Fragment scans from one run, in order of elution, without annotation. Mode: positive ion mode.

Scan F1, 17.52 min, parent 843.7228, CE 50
706.779 72
728.397 100

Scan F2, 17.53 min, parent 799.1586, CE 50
796.060 100

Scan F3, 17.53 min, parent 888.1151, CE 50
110.071 100
238.827 76
388.067 90
526.654 89
804.026 88

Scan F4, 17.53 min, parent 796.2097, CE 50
84.081 100
98.494 47
110.071 98
129.103 48

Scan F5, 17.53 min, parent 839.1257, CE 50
110.071 100
132.839 69
457.029 80
776.027 82

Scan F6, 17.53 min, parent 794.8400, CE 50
116.163 98
129.320 97
146.121 89
244.574 92
244.905 100
289.717 89

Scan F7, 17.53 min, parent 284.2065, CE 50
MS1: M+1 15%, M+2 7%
50.083 87
50.601 86
51.900 84
55.408 81
58.638 87
73.115 100
86.891 88
87.572 99
94.276 82
103.382 94
103.560 91
105.085 77

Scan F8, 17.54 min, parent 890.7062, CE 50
467.187 55
553.315 48
654.363 74
718.402 46
767.437 100
779.450 44

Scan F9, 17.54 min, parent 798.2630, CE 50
84.081 67
86.096 66
110.071 100
163.944 26
619.646 32

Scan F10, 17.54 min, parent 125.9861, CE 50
51.769 80
108.045 100

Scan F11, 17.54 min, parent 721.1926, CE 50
84.081 55
110.071 100
132.579 48

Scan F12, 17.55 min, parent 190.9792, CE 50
53.607 34
54.797 38
61.261 36
75.702 40
100.747 40
105.963 100
132.608 37

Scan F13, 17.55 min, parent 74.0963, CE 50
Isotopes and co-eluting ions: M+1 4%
46.065 11
74.096 100

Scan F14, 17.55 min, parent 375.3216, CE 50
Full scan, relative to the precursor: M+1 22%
59.255 74
65.063 70
115.614 65
128.880 78
228.419 100
372.543 86

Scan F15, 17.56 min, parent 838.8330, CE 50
94.980 72
110.071 84
226.747 100
274.292 87
499.914 84

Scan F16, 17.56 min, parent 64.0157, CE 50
40.417 97
40.648 92
45.665 86
45.713 84
47.653 77
48.954 74
48.974 72
49.876 81
50.094 79
50.480 79
50.559 77
50.739 90
51.967 76
52.093 79
52.893 76
52.910 77
54.566 87
55.533 78
57.051 89
57.611 100
57.859 84
58.729 87
58.914 76
59.016 69
60.943 86

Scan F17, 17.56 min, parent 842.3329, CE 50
110.071 100
120.080 28
132.054 22
368.423 23

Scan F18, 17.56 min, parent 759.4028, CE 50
84.081 88
86.097 72
110.072 100
177.168 55
181.166 62
226.161 63
247.085 63
427.272 70
592.136 63

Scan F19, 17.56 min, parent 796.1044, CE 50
83.769 82
95.841 95
128.675 100
130.143 80
282.904 99

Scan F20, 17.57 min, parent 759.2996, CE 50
84.081 51
86.096 57
110.071 100
286.767 44
319.064 48
395.313 49

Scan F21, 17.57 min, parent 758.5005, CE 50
137.689 86
149.211 95
356.341 92
564.757 95
745.808 100

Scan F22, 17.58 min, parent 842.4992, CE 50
92.919 41
110.071 100
331.073 39

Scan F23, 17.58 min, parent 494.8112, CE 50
90.911 72
95.654 100
102.304 84
122.685 93
184.478 75
282.982 84

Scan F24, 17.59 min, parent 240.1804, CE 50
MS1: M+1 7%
50.815 80
53.190 81
60.458 87
86.588 71
89.999 100
96.368 72
100.519 79
151.440 79
214.225 79

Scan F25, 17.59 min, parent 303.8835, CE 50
58.065 33
91.054 100
212.237 26

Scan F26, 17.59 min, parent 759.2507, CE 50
84.081 78
86.096 62
101.098 65
104.090 75
110.071 100
119.159 67
211.257 74

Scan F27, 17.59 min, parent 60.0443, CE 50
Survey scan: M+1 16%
43.018 33
60.044 100

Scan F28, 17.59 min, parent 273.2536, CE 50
74.806 85
79.098 86
104.847 89
180.081 100

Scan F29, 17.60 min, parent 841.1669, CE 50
404.539 74
650.619 100

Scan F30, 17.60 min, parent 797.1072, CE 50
1160.993 89
4151.593 100

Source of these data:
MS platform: Thermo Orbitrap Exploris 240
Run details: run type: pooled QC; chromatography: HILIC; Atlantis Premier BEH Z-HILIC (100 x 2.1mm, 1.7um); material: Red blood cells
Dataset: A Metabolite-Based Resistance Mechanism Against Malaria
